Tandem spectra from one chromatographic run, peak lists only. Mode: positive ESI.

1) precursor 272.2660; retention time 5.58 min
{"peaks": [[87.048, 7], [212.241, 28], [212.255, 7], [230.254, 100], [231.258, 12], [254.253, 12]]}

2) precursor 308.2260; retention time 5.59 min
{"peaks": [[207.884, 7], [209.881, 100], [210.881, 15], [211.876, 7], [227.890, 49], [250.904, 12]]}

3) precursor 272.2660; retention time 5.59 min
{"peaks": [[85.109, 10], [86.065, 8], [87.048, 10], [212.244, 22], [213.249, 4], [230.255, 100], [231.256, 11], [254.258, 6]]}

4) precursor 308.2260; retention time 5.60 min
{"peaks": [[95.089, 7], [114.060, 5], [162.093, 4], [192.875, 9], [205.867, 8], [207.881, 10], [209.879, 100], [210.884, 25], [211.871, 8], [227.888, 54], [228.888, 5], [245.902, 16], [250.908, 13]]}

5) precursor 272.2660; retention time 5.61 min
{"peaks": [[86.064, 11], [87.049, 8], [212.243, 37], [213.242, 7], [230.253, 100], [231.253, 11]]}

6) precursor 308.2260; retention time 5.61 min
{"peaks": [[123.123, 6], [192.880, 11], [198.939, 4], [207.881, 10], [209.879, 100], [210.879, 31], [211.882, 9], [212.871, 4], [227.887, 64], [228.886, 13], [245.905, 5], [250.905, 14]]}

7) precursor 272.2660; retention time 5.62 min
{"peaks": [[71.090, 5], [86.063, 5], [87.049, 11], [212.242, 40], [230.253, 100], [231.254, 7], [254.253, 9]]}

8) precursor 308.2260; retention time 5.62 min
{"peaks": [[207.875, 4], [209.880, 100], [210.883, 19], [227.887, 26], [228.895, 5], [250.906, 6], [268.922, 5]]}

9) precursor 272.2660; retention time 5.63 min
{"peaks": [[86.064, 9], [87.049, 5], [212.244, 35], [230.254, 100], [231.259, 21], [254.256, 6]]}

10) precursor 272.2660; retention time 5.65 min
{"peaks": [[86.066, 5], [87.045, 12], [212.242, 40], [213.247, 7], [230.254, 100], [231.260, 27], [254.252, 7]]}

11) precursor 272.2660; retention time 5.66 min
{"peaks": [[69.070, 4], [85.104, 5], [86.067, 8], [87.048, 16], [130.913, 6], [133.911, 6], [212.244, 22], [225.871, 5], [230.256, 100], [231.255, 14], [255.258, 12], [269.861, 9]]}

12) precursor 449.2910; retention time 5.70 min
{"peaks": [[68.032, 3], [91.058, 6], [95.047, 6], [95.090, 3], [98.039, 4], [156.080, 11], [182.105, 4], [184.119, 4], [215.106, 4], [298.145, 4], [333.814, 6], [337.160, 7], [377.188, 4], [449.297, 100]]}

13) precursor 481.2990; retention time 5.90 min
{"peaks": [[69.071, 10], [81.072, 6], [83.052, 9], [83.091, 6], [85.104, 7], [95.088, 5], [109.100, 6], [247.172, 7], [254.278, 5], [285.289, 4], [310.316, 15], [315.200, 7], [341.309, 25], [481.303, 100]]}

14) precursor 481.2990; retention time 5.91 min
{"peaks": [[65.041, 18], [71.088, 16], [81.075, 36], [85.064, 9], [93.078, 7], [95.089, 15], [111.119, 16], [155.017, 7], [310.311, 16], [329.206, 13], [341.303, 15], [341.366, 10], [462.390, 11], [481.300, 100]]}

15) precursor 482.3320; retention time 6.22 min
{"peaks": [[69.073, 10], [81.072, 14], [85.106, 13], [95.088, 9], [98.993, 19], [109.105, 13], [129.049, 11], [182.017, 10], [309.991, 11], [310.318, 29], [310.335, 10], [341.314, 100], [342.320, 16], [342.341, 7]]}

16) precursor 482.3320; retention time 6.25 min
{"peaks": [[71.089, 7], [81.073, 11], [83.092, 6], [85.105, 15], [95.087, 17], [98.978, 7], [98.986, 5], [310.319, 40], [311.322, 14], [341.311, 100], [341.349, 8], [342.306, 9], [342.323, 10], [342.335, 5]]}

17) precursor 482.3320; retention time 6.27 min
{"peaks": [[70.078, 4], [85.104, 10], [95.080, 5], [95.091, 9], [97.105, 7], [98.988, 14], [109.107, 13], [123.118, 4], [142.028, 11], [310.316, 35], [311.325, 10], [341.308, 100], [342.310, 15], [343.324, 5]]}

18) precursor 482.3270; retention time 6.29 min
{"peaks": [[71.086, 10], [77.045, 6], [86.100, 5], [95.089, 15], [109.105, 9], [142.025, 5], [151.152, 15], [155.012, 7], [310.318, 52], [311.327, 30], [341.312, 100], [342.312, 26]]}

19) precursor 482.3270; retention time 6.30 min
{"peaks": [[71.089, 14], [83.089, 5], [85.103, 18], [95.087, 11], [97.104, 7], [98.992, 10], [109.102, 6], [125.021, 5], [155.014, 11], [267.131, 6], [310.315, 48], [341.314, 100], [342.324, 24]]}

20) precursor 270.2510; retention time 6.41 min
{"peaks": [[70.069, 40], [72.046, 5], [88.079, 100], [88.101, 10], [91.064, 5], [95.090, 5], [115.061, 5], [124.099, 5], [132.908, 5], [148.096, 5], [164.936, 5], [176.042, 5], [216.954, 6]]}

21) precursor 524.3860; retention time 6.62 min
{"peaks": [[86.100, 33], [95.090, 5], [104.111, 51], [104.130, 8], [125.004, 46], [163.015, 10], [166.069, 5], [184.079, 100], [342.320, 5]]}

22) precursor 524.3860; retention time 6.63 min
{"peaks": [[71.077, 5], [86.099, 30], [104.110, 64], [125.003, 31], [166.072, 5], [184.079, 100], [185.084, 5]]}

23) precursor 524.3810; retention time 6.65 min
{"peaks": [[86.100, 26], [98.987, 6], [104.111, 48], [125.004, 20], [166.069, 8], [184.078, 100], [185.079, 4]]}

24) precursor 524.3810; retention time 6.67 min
{"peaks": [[86.100, 25], [104.111, 45], [125.004, 21], [184.079, 100], [185.082, 4], [341.310, 5]]}

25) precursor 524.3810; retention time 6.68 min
{"peaks": [[86.101, 23], [98.987, 6], [104.110, 47], [125.003, 22], [166.067, 4], [184.078, 100]]}

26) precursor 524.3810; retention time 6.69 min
{"peaks": [[86.101, 21], [104.111, 43], [125.004, 21], [184.078, 100], [185.083, 6]]}

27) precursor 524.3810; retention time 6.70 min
{"peaks": [[86.100, 23], [104.110, 43], [125.004, 18], [166.067, 5], [184.078, 100], [185.081, 4]]}

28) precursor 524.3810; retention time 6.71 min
{"peaks": [[86.100, 21], [104.110, 57], [125.004, 23], [166.068, 5], [184.079, 100]]}

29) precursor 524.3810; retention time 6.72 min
{"peaks": [[86.100, 24], [104.111, 44], [125.005, 19], [166.067, 4], [184.079, 100], [185.083, 4]]}

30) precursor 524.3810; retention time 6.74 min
{"peaks": [[86.100, 21], [104.110, 54], [125.004, 22], [166.068, 6], [184.078, 100], [185.082, 10]]}

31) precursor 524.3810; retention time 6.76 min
{"peaks": [[86.100, 21], [104.110, 58], [125.004, 19], [166.063, 6], [184.078, 100], [185.084, 4]]}

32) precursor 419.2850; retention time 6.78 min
{"peaks": [[142.062, 9], [171.066, 7], [218.143, 7], [234.140, 6], [271.064, 6], [278.859, 6], [293.136, 15], [294.825, 7], [334.171, 8], [374.310, 8], [419.285, 100]]}

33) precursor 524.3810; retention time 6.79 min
{"peaks": [[86.100, 27], [104.110, 48], [105.112, 5], [125.004, 17], [166.068, 6], [184.078, 100], [185.080, 7]]}

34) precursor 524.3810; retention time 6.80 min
{"peaks": [[105.106, 5], [125.003, 18], [166.067, 10], [184.078, 100], [185.080, 12], [341.312, 5]]}

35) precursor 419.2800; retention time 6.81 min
{"peaks": [[88.026, 17], [98.038, 19], [155.066, 37], [171.067, 100], [172.067, 23], [182.123, 20], [242.990, 16], [263.113, 18], [293.137, 55], [306.247, 28], [319.872, 16], [372.298, 18], [374.305, 18]]}

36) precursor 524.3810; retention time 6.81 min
{"peaks": [[86.101, 25], [104.109, 53], [125.003, 20], [166.067, 7], [184.079, 100]]}

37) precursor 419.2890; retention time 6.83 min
{"peaks": [[91.062, 6], [111.043, 8], [112.055, 12], [127.037, 6], [139.043, 7], [141.058, 8], [167.065, 11], [184.952, 8], [330.275, 11], [333.177, 6], [336.172, 8], [374.303, 24], [376.357, 14], [419.288, 100]]}

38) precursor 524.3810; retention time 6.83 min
{"peaks": [[86.099, 29], [104.110, 54], [125.005, 36], [166.067, 6], [184.079, 100], [185.080, 4]]}

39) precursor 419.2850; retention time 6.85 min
{"peaks": [[91.058, 41], [112.051, 7], [139.042, 5], [142.064, 9], [142.101, 5], [143.061, 4], [171.069, 9], [193.091, 3], [293.142, 15], [332.718, 4], [333.166, 3], [380.051, 5], [405.786, 5], [419.286, 100]]}

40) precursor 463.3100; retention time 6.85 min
{"peaks": [[91.055, 3], [111.045, 4], [139.124, 4], [142.067, 5], [170.085, 4], [199.117, 4], [231.037, 3], [337.166, 11], [338.161, 3], [347.827, 5], [377.204, 12], [378.827, 5], [392.230, 4], [463.310, 100]]}

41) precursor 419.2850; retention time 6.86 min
{"peaks": [[91.057, 83], [92.058, 5], [121.010, 14], [171.061, 6], [181.049, 4], [184.956, 10], [277.024, 5], [293.146, 13], [303.164, 17], [309.880, 6], [333.166, 6], [348.192, 7], [382.052, 16], [419.287, 100]]}

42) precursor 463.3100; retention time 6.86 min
{"peaks": [[83.015, 3], [111.046, 7], [142.066, 7], [156.068, 2], [186.097, 2], [199.097, 3], [263.888, 3], [337.158, 3], [337.175, 3], [347.833, 3], [377.197, 5], [388.977, 2], [449.775, 2], [463.311, 100]]}

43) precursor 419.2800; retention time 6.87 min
{"peaks": [[91.058, 91], [92.063, 5], [184.955, 24], [193.090, 5], [277.014, 7], [289.005, 4], [293.137, 5], [293.150, 5], [380.061, 4], [419.282, 100]]}

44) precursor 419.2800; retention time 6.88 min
{"peaks": [[91.057, 100], [92.059, 9], [184.956, 11], [293.133, 5], [333.173, 4], [419.284, 65]]}

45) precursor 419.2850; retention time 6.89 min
{"peaks": [[91.058, 100], [184.953, 16], [193.094, 6], [256.024, 4], [257.023, 5], [419.285, 53]]}

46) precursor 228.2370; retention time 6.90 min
{"peaks": [[72.047, 40], [86.099, 5], [95.095, 7], [98.064, 9], [100.080, 13], [100.963, 8], [101.936, 5], [102.095, 6], [116.109, 40], [149.094, 7], [228.241, 100]]}

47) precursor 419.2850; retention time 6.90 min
{"peaks": [[91.058, 100], [184.952, 12], [193.090, 5], [256.022, 4], [333.179, 5], [419.285, 69]]}

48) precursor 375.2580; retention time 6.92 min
{"peaks": [[68.028, 7], [86.098, 6], [96.050, 5], [98.033, 5], [125.009, 6], [132.080, 4], [147.124, 5], [149.026, 6], [152.066, 4], [230.250, 8], [250.946, 5], [306.136, 10], [332.292, 29], [375.258, 100]]}

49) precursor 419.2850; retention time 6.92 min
{"peaks": [[91.057, 66], [121.015, 4], [171.067, 4], [184.952, 10], [202.969, 3], [256.028, 5], [293.138, 8], [333.176, 6], [419.284, 100]]}

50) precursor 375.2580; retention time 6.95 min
{"peaks": [[98.990, 12], [105.074, 3], [111.042, 20], [134.943, 3], [176.969, 3], [182.115, 4], [184.966, 3], [185.103, 3], [194.127, 4], [217.878, 3], [249.115, 9], [275.842, 3], [289.146, 3], [375.260, 100]]}

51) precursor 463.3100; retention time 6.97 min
{"peaks": [[77.034, 4], [93.072, 7], [111.049, 3], [121.052, 5], [127.038, 14], [156.085, 4], [158.114, 3], [171.066, 5], [186.092, 5], [215.097, 3], [262.184, 3], [337.180, 5], [375.311, 4], [463.313, 100]]}

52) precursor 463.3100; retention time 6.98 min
{"peaks": [[91.056, 7], [98.036, 6], [111.048, 13], [112.058, 4], [126.062, 6], [127.039, 12], [128.037, 4], [181.107, 7], [215.086, 6], [237.166, 3], [337.168, 8], [347.830, 8], [377.207, 11], [463.311, 100]]}

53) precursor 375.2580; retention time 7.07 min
{"peaks": [[127.041, 4], [149.027, 4], [159.045, 5], [203.073, 5], [274.766, 4], [289.138, 26], [289.152, 5], [333.252, 4], [335.360, 4], [375.258, 100]]}

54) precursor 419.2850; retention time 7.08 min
{"peaks": [[127.013, 2], [142.076, 2], [155.074, 2], [184.054, 3], [236.210, 2], [277.022, 3], [283.137, 2], [293.149, 11], [294.159, 3], [319.164, 4], [374.317, 2], [375.307, 2], [376.325, 3], [419.285, 100]]}

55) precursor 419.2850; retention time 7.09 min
{"peaks": [[91.058, 15], [109.107, 6], [125.003, 20], [131.093, 19], [155.068, 13], [171.061, 33], [203.147, 6], [293.149, 6], [294.154, 9], [302.768, 6], [340.886, 6], [374.314, 19], [375.319, 6], [419.287, 100]]}

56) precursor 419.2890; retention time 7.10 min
{"peaks": [[91.057, 10], [105.070, 5], [127.035, 5], [137.045, 5], [188.081, 5], [256.015, 5], [272.894, 12], [293.139, 14], [298.276, 5], [320.166, 6], [333.178, 5], [334.173, 6], [338.871, 5], [419.286, 100]]}

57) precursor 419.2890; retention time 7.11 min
{"peaks": [[111.047, 19], [158.967, 6], [184.942, 10], [237.238, 6], [249.165, 7], [252.863, 5], [292.142, 7], [293.119, 8], [304.191, 15], [371.293, 6], [374.302, 13], [375.319, 5], [419.286, 100]]}

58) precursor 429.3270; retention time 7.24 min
{"peaks": [[69.080, 2], [91.055, 2], [116.066, 2], [240.109, 2], [250.115, 2], [261.121, 13], [261.141, 4], [261.174, 2], [269.843, 2], [284.083, 2], [298.159, 2], [347.823, 7], [389.174, 5], [429.327, 100]]}

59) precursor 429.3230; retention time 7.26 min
{"peaks": [[82.076, 3], [170.162, 3], [202.178, 3], [212.912, 3], [231.128, 3], [243.090, 4], [261.128, 3], [261.142, 3], [311.297, 4], [330.103, 3], [330.813, 3], [332.804, 3], [334.189, 4], [429.322, 100]]}

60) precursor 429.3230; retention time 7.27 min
{"peaks": [[88.077, 3], [95.052, 3], [95.093, 3], [98.985, 3], [120.976, 15], [136.066, 3], [138.982, 6], [146.034, 3], [147.120, 5], [266.133, 3], [280.267, 3], [330.822, 3], [392.219, 3], [429.329, 100]]}
